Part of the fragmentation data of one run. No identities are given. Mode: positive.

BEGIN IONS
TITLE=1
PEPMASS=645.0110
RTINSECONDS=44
400.8222 100
487.2801 91
168.9385 74
607.7582 66
570.8267 63
583.0353 63
564.6641 60
339.2273 57
645.0035 54
387.3000 51
461.9514 51
END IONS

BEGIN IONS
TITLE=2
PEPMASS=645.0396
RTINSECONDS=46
319.0497 100
368.3562 85
474.3178 74
504.9094 62
331.1954 59
589.8884 59
286.9690 54
588.0819 54
592.4882 51
516.9552 49
349.8417 46
359.7870 41
404.7972 41
514.7272 41
637.6707 41
END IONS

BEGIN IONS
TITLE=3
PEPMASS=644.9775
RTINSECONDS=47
342.9008 100
446.2644 100
532.7644 95
569.5504 71
602.6913 63
252.9207 61
531.9414 58
166.0062 47
581.6909 47
525.1113 45
545.7584 45
577.8221 45
605.7894 45
END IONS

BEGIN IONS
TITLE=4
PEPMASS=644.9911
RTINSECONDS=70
517.1642 100
521.8952 97
517.2803 83
570.7794 80
583.1857 73
639.9373 73
375.9486 70
619.8364 70
288.9344 67
398.8026 67
510.7498 57
633.7166 53
END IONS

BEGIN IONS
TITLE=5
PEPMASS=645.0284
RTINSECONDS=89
511.7673 100
513.2278 89
533.4916 73
527.0721 70
616.0338 70
453.3657 68
484.8022 59
621.9877 59
84.0443 57
466.8715 57
302.8507 51
373.9590 49
512.1328 46
601.8425 43
END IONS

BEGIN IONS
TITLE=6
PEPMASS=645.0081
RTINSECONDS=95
594.8007 100
552.7785 72
592.6270 72
455.7596 69
131.0033 67
477.4236 64
371.8742 59
598.6493 56
227.0602 54
592.7921 51
552.6444 49
562.7903 46
331.8629 44
337.2053 44
564.0959 41
END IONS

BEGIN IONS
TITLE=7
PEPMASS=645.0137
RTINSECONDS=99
645.0122 100
568.9866 30
554.3741 29
573.1427 26
583.9583 26
199.1484 25
295.9541 25
542.9841 25
299.8762 23
585.7647 23
584.6860 22
602.0157 22
620.0706 22
616.0417 21
641.9982 20
459.6623 19
245.9405 18
404.8046 18
477.8266 18
549.0371 18
601.2885 16
END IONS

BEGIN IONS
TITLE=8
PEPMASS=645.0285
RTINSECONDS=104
431.7715 100
361.3477 92
627.8118 92
428.8429 89
366.9201 78
493.8356 78
212.0842 75
415.0147 69
563.3476 69
507.7850 64
380.7927 61
532.2700 61
360.9349 58
503.9102 58
518.8442 56
622.9951 56
431.0068 53
470.7988 53
518.7501 53
427.7583 50
402.9945 47
602.0267 44
END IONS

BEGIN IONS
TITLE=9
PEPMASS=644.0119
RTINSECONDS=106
644.0105 100
640.9977 12
318.0005 11
634.5200 10
399.7186 7
83.0227 7
361.2421 6
397.7178 6
556.7883 5
436.9228 5
211.1098 4
338.9102 4
END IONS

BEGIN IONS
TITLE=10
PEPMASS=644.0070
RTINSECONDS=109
644.0095 100
617.9830 13
291.0754 13
563.1253 10
575.3176 9
379.3254 9
491.9826 9
344.8068 8
580.7747 8
580.1456 8
529.7538 7
641.0063 7
390.7720 7
352.9792 7
502.6677 7
601.8237 6
402.8472 6
641.4951 6
480.8316 6
521.0942 5
162.0132 5
END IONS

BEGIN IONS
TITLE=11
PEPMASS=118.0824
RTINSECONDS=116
118.0863 100
117.9613 12
117.0712 10
END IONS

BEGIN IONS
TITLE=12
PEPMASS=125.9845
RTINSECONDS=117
84.9616 100
123.0262 16
102.9717 9
102.9441 8
END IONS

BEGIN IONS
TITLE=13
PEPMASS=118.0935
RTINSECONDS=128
85.0064 100
78.9839 65
END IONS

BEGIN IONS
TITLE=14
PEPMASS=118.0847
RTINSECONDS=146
118.0861 100
117.0694 14
END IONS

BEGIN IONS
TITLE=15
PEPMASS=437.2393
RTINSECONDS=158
437.2364 100
95.0195 15
304.3111 15
406.2231 14
355.8853 12
392.2210 11
227.1027 11
390.7591 10
403.0722 9
416.9895 9
115.9597 9
199.0703 9
123.0612 7
350.8533 7
338.7998 7
293.8367 7
303.1013 7
379.8779 6
397.1927 6
396.0559 6
END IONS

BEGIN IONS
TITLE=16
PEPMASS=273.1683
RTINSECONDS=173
273.1666 100
178.0796 10
216.8666 8
264.8816 8
91.0114 8
256.0827 8
266.9425 8
271.1566 7
216.9422 6
163.0298 5
212.0868 5
END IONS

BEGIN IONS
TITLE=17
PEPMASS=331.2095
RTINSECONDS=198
331.2076 100
309.0993 10
290.1139 10
116.9178 9
219.8624 9
202.9235 9
209.0457 9
294.9232 8
288.9882 8
273.9294 7
97.9664 7
254.9028 7
107.0752 6
256.9365 6
329.1975 6
280.7370 5
END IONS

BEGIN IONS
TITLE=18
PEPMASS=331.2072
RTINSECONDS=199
331.2064 100
329.1989 22
107.0949 9
206.9299 9
180.9842 8
318.9635 7
182.0181 6
227.2007 6
145.1041 6
245.0588 6
250.9406 5
267.9139 5
297.2178 5
202.1059 5
150.1379 5
END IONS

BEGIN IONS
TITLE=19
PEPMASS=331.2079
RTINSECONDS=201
331.2096 100
329.1893 10
205.1260 8
315.1141 8
311.1352 8
191.1426 6
227.1812 6
235.0800 6
165.0608 6
307.2044 6
END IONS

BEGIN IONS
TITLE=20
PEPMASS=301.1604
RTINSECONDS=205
301.1603 100
133.0857 10
195.9433 10
97.1019 10
111.0046 10
223.0218 9
266.8527 9
178.9634 8
226.0182 7
199.1044 7
255.1529 7
212.9569 6
224.9365 6
END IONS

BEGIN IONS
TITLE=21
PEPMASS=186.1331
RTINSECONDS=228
163.1142 100
181.1240 59
145.1044 28
186.1348 20
127.0926 17
146.1078 16
164.1380 9
164.9772 9
155.9699 9
128.0622 8
163.9365 6
149.0092 5
155.1080 5
108.0521 5
END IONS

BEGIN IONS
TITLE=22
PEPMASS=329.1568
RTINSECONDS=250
329.1553 100
283.1533 13
255.0695 11
248.2427 10
236.0974 9
212.8795 8
167.0690 7
253.0713 7
224.9290 6
283.1818 6
299.9241 6
327.2150 6
231.0795 5
END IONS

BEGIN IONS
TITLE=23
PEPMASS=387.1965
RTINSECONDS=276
387.1980 100
156.1107 12
385.2926 8
330.7157 7
270.8719 6
252.8285 5
301.0140 5
370.0160 5
225.9305 5
174.8750 4
END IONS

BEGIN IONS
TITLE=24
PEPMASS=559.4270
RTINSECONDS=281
542.3883 100
541.3922 68
178.0333 61
99.0824 59
117.0870 52
391.1835 52
421.0523 52
233.1723 48
255.1508 48
266.2765 48
379.9013 48
296.8831 46
116.9200 45
213.1598 45
509.1336 45
426.9760 41
175.1326 39
428.2190 39
472.0114 39
263.1693 38
555.0037 36
260.9727 34
END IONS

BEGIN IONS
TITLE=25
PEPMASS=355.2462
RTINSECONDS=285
355.2478 100
353.1952 13
166.0736 9
175.9287 8
353.0805 7
159.9711 7
305.1903 6
141.0707 4
261.1509 3
328.0163 3
END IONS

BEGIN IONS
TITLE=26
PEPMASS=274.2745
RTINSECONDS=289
274.2766 100
85.1005 10
159.1153 8
216.9983 8
232.1332 7
256.2563 6
231.8979 5
229.0996 5
240.2115 5
END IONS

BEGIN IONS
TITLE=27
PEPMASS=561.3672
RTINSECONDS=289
561.3602 100
195.0266 12
550.5004 12
505.4091 11
222.1115 11
469.2293 10
448.0120 10
393.0533 9
548.2968 9
231.0937 9
118.0935 8
374.6636 8
466.7789 8
221.1931 8
109.9931 8
140.9998 8
346.9598 8
175.1336 7
443.0122 7
211.1503 7
393.2247 7
502.1246 6
END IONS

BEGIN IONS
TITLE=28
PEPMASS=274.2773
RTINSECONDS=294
274.2732 100
256.2626 10
152.9463 7
215.1805 6
134.0637 6
136.0800 5
170.1885 5
167.9198 4
245.0615 4
78.8840 4
END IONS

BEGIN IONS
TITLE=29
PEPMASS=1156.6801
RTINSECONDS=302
1156.6863 100
945.5248 53
538.3244 38
443.2462 36
601.3537 35
214.0823 26
232.0960 21
212.1651 20
425.2421 16
539.3358 15
426.2509 14
341.1819 13
284.1612 13
314.2127 13
488.2738 13
946.5345 13
669.4268 13
258.1073 12
669.4756 12
801.4843 12
670.4254 12
1138.6624 12
END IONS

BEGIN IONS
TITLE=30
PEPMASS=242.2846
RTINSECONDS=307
242.2872 100
191.1143 10
213.0769 9
181.0858 8
156.9920 7
169.0300 7
84.9587 7
176.9555 7
202.8740 6
END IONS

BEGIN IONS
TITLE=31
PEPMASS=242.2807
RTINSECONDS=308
218.9858 100
182.0931 71
233.0966 71
144.9852 48
213.9948 45
END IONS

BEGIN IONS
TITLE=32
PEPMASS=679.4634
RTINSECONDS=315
679.4649 100
467.2526 4
557.1028 4
402.7635 4
631.0091 4
427.0733 3
675.5113 3
124.0774 3
438.1863 3
551.0351 3
128.0685 3
541.0409 3
677.4457 3
314.0565 3
320.2254 3
520.1570 3
531.8909 3
556.0694 3
646.9988 3
355.0506 2
468.7263 2
602.0179 2
END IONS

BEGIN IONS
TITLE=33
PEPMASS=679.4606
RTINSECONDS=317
679.4647 100
291.2057 2
354.9520 2
676.4693 2
309.2104 1
266.9308 1
339.2184 1
115.0795 1
536.3337 1
599.3278 1
365.2145 1
470.9826 1
593.9544 1
324.9700 1
276.1884 1
676.5334 1
578.2891 1
664.4465 1
458.8305 1
END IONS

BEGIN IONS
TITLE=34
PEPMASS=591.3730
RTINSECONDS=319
591.3694 100
546.3729 12
545.3548 8
178.1212 8
344.1645 6
295.0028 5
552.9885 5
197.1374 4
445.2701 4
480.4134 4
303.9891 4
451.0701 4
177.1065 4
406.2262 4
162.8663 4
226.0096 4
497.0367 4
201.0116 3
261.1266 3
383.1016 3
588.2791 3
548.9902 3
END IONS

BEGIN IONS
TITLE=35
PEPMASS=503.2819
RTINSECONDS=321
503.2846 100
457.2829 12
363.1183 9
421.6558 9
117.0899 9
462.8448 8
417.1707 8
341.2383 8
483.2328 8
501.0678 8
501.1820 7
422.9810 7
458.8821 7
501.2196 7
103.9779 6
192.0222 6
411.2623 6
118.9103 6
153.0928 6
242.1876 6
400.2243 6
206.9476 5
END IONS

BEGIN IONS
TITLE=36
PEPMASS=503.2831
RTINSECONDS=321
503.2827 100
457.2713 14
399.2272 8
380.8543 7
499.0694 7
197.1206 6
440.8046 6
458.0136 5
466.7958 5
128.9454 4
190.9568 4
445.5088 4
425.0671 4
501.3752 3
458.2831 3
463.1814 3
498.3557 3
END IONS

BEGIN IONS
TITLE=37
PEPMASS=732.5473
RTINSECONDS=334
732.5535 100
175.1321 38
233.1746 37
619.9915 22
573.3099 21
241.1298 20
465.3442 20
661.4937 20
730.5326 20
169.0894 19
115.0759 18
421.2953 18
80.9489 16
213.1073 15
263.1758 15
291.2230 15
685.0558 15
493.0395 15
407.2903 14
237.9927 13
604.3301 13
307.1052 12
END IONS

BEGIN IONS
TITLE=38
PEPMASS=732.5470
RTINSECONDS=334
732.5392 100
117.0921 30
233.1784 25
715.5095 20
175.1303 19
291.2175 16
716.5246 13
252.1889 10
483.3959 10
516.7661 9
660.0408 9
475.3122 8
712.9589 8
135.1015 8
617.3592 8
253.0153 8
623.0302 8
299.1687 7
389.2483 7
645.9792 7
537.0688 7
647.5932 7
END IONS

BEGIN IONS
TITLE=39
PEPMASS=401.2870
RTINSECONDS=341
401.2904 100
357.8409 11
133.9727 10
381.0148 10
365.3008 8
399.3052 8
207.9193 6
187.9548 6
371.9710 5
END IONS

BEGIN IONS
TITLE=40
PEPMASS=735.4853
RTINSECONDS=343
735.4832 100
527.1522 12
314.2728 11
345.1697 11
681.9990 8
89.0599 7
445.2723 6
709.8600 6
701.8548 6
415.1746 5
END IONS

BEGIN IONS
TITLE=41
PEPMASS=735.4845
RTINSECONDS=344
735.4847 100
189.1281 15
379.1919 14
733.5550 13
499.7456 11
674.0000 11
415.2310 10
294.1688 9
166.9256 9
687.0547 9
396.1689 8
715.5583 8
655.0295 8
345.0388 7
643.9716 7
685.3311 7
428.3749 7
651.0276 7
733.0370 7
208.0939 6
668.4111 6
404.9061 6
END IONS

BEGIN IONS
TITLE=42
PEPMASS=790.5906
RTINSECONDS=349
790.5991 100
117.0926 35
380.2899 34
189.1144 29
457.0329 26
217.9957 25
243.0019 23
304.0163 23
378.1745 23
667.0768 22
751.0049 22
473.2925 21
471.2861 20
489.0719 19
435.0078 17
424.7456 16
581.4032 15
210.0449 15
479.1274 15
785.8588 15
END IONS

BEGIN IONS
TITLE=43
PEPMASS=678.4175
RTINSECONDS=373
678.4123 100
365.0470 43
674.4734 43
211.0657 40
259.1645 39
479.3080 39
181.1029 37
265.1703 36
100.9487 35
256.1258 35
661.3419 32
459.1807 28
166.9252 25
618.1372 25
632.4097 25
675.1818 25
631.3945 23
END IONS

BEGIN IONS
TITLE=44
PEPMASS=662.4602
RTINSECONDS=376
95.0851 100
458.2341 100
163.0169 93
621.0479 93
619.4028 83
622.9302 80
131.0683 73
605.4058 73
87.0999 70
415.2342 63
569.7516 63
155.0178 60
227.2014 57
385.2701 53
637.1619 53
END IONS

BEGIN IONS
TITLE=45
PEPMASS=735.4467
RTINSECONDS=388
735.4458 100
87.0469 17
449.9891 14
100.0861 14
384.3483 11
649.7488 11
205.1013 11
272.1593 10
168.0716 9
397.8841 9
241.1101 8
595.5815 8
689.4446 8
548.0205 8
690.4090 8
732.4932 8
149.0936 8
237.0933 7
415.2285 7
619.2333 7
732.5481 7
437.1872 6
END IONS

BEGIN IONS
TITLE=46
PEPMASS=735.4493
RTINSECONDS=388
735.4479 100
591.5251 15
87.0480 10
225.0858 10
473.1930 9
527.3354 8
559.0400 8
733.3992 8
145.0878 8
640.3586 8
90.9769 7
275.2716 7
449.2200 7
198.0791 6
559.3273 6
643.4283 6
731.5202 6
322.8300 6
593.5530 6
689.4261 6
294.2752 5
482.2259 5
END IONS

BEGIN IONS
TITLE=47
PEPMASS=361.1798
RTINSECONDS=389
361.1772 100
161.0670 12
199.0839 9
359.2735 7
359.0406 6
328.2802 5
157.0726 5
321.2293 4
133.0339 4
END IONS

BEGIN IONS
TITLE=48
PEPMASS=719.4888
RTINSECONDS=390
719.4873 100
488.3130 11
202.0801 9
172.9268 8
269.1678 8
592.5266 7
305.0671 7
577.5187 7
173.0785 7
550.3609 6
677.0394 6
117.0923 6
520.7763 6
238.1348 5
373.0287 5
END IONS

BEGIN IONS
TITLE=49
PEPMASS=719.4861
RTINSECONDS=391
251.1962 100
680.6927 80
561.4942 74
576.5136 65
173.1149 52
221.1895 52
203.1853 50
519.2714 48
675.0079 48
162.0783 46
259.1263 46
413.1321 46
552.5387 46
716.4609 46
574.5241 43
577.5239 43
716.5397 43
655.8738 41
666.9843 41
678.4579 39
694.0095 37
END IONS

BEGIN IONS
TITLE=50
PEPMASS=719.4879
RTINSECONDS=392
719.4902 100
677.4580 12
309.2969 9
416.2096 9
678.4660 9
683.0711 8
133.0863 8
382.9534 8
579.5239 8
589.3490 8
289.1216 8
565.4979 8
340.9301 8
355.2245 8
642.0247 8
648.8692 8
386.9841 7
451.2871 7
253.8640 6
261.1111 6
307.8730 6
474.1245 6
END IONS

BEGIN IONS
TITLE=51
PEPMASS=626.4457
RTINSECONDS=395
623.0320 100
624.0347 19
541.0083 12
559.0363 6
247.9345 5
249.9745 5
248.9178 4
477.9972 4
245.9340 4
623.9419 4
309.9520 4
74.9647 4
227.9175 4
311.0225 4
455.9738 4
622.9163 4
125.9910 3
393.9699 3
476.9948 3
604.9795 3
572.3071 3
413.9701 3
END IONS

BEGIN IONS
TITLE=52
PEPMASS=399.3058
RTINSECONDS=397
399.3030 100
140.0625 13
177.0953 10
211.0714 9
109.0643 9
397.1750 9
356.0140 8
136.9134 7
235.1892 7
339.1385 7
168.0560 6
169.1880 6
203.0933 6
397.2973 6
133.9687 5
END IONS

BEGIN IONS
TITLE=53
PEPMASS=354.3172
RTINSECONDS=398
331.3051 100
354.3169 79
147.0845 28
313.2869 25
190.1413 23
333.2962 21
196.1203 20
85.1029 18
330.8805 18
121.0677 18
97.1020 16
309.2299 16
332.3036 15
314.2885 14
263.2028 14
231.1240 13
350.3176 12
140.0865 11
148.9788 10
END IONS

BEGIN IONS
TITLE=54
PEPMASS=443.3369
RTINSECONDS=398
443.3337 100
369.7424 11
354.3074 8
215.0838 7
142.9452 6
377.1912 6
239.1590 5
END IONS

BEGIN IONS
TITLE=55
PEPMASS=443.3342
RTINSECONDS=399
443.3312 100
282.7275 7
440.7260 7
117.0704 7
418.3214 6
90.0619 5
244.8558 5
273.0422 5
203.1746 5
418.9480 5
140.0666 5
285.1305 5
385.2743 4
298.1153 4
84.0804 4
330.0974 4
END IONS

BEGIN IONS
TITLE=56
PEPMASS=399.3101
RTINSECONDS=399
399.3074 100
140.9632 11
144.1131 9
379.3135 8
299.9107 7
195.0816 6
END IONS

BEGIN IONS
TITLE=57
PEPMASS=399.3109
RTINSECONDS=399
399.3069 100
164.9279 7
332.9404 7
177.1303 5
113.9860 5
229.0224 5
162.0093 4
379.2296 4
383.1237 4
380.3188 4
358.2184 4
274.1067 3
END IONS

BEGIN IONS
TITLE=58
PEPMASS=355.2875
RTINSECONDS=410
331.3042 100
313.2955 60
95.0153 54
77.0063 48
266.8936 25
273.1101 23
97.0998 22
333.3030 22
117.0714 20
134.0878 20
331.2202 17
332.3019 17
350.3196 16
END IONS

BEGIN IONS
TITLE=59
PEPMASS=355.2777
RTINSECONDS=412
355.2801 100
331.3025 34
117.0717 7
332.2986 7
295.2757 6
146.1024 6
155.1174 5
103.0563 5
353.2596 5
99.0609 5
95.0176 5
330.8339 5
349.3208 4
113.0754 4
221.2070 4
131.0864 4
131.0713 3
353.3578 3
263.2387 3
306.8313 3
END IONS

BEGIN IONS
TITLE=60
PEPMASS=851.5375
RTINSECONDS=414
851.5352 100
848.9780 8
809.3242 7
282.2849 7
239.1735 7
270.1279 6
849.6085 6
505.0630 6
790.9670 6
809.0756 6
385.1215 5
493.3549 5
524.6589 5
638.0790 5
849.4236 5
157.1015 5
640.4289 5
825.8428 5
343.0318 5
673.9687 5
789.3365 5
847.5828 5
END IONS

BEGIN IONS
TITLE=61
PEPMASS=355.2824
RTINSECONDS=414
355.2801 100
331.3052 22
89.0427 12
159.1276 9
353.2706 9
332.3062 8
85.0480 7
162.0741 7
78.0033 6
81.0718 6
131.0890 6
75.0271 6
313.2567 5
315.2893 5
147.0829 5
157.1062 4
END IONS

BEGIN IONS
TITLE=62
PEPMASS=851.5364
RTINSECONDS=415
851.5393 100
847.5857 14
366.1497 11
128.9553 8
848.6172 7
705.4536 7
184.9214 6
458.2235 6
312.9976 6
213.0109 5
248.0222 5
540.0466 5
745.4050 5
645.4167 5
87.0443 5
165.1648 5
200.1538 5
642.0544 5
650.8308 5
848.5749 5
314.1467 4
572.7711 4
END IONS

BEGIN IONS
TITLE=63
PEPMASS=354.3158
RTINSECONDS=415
331.3000 100
107.0552 50
94.0330 23
225.0364 20
145.1066 19
115.0740 18
160.8970 18
303.2595 17
314.2967 17
315.2844 17
95.0866 16
195.1250 15
230.2061 15
349.3184 15
121.0667 13
205.1613 13
291.1418 13
295.2878 13
332.2971 12
END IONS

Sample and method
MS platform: maXis
Study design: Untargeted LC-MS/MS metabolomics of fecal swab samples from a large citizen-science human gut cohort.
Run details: run type: blank
Study: AmericanGut3K dataset
Accession: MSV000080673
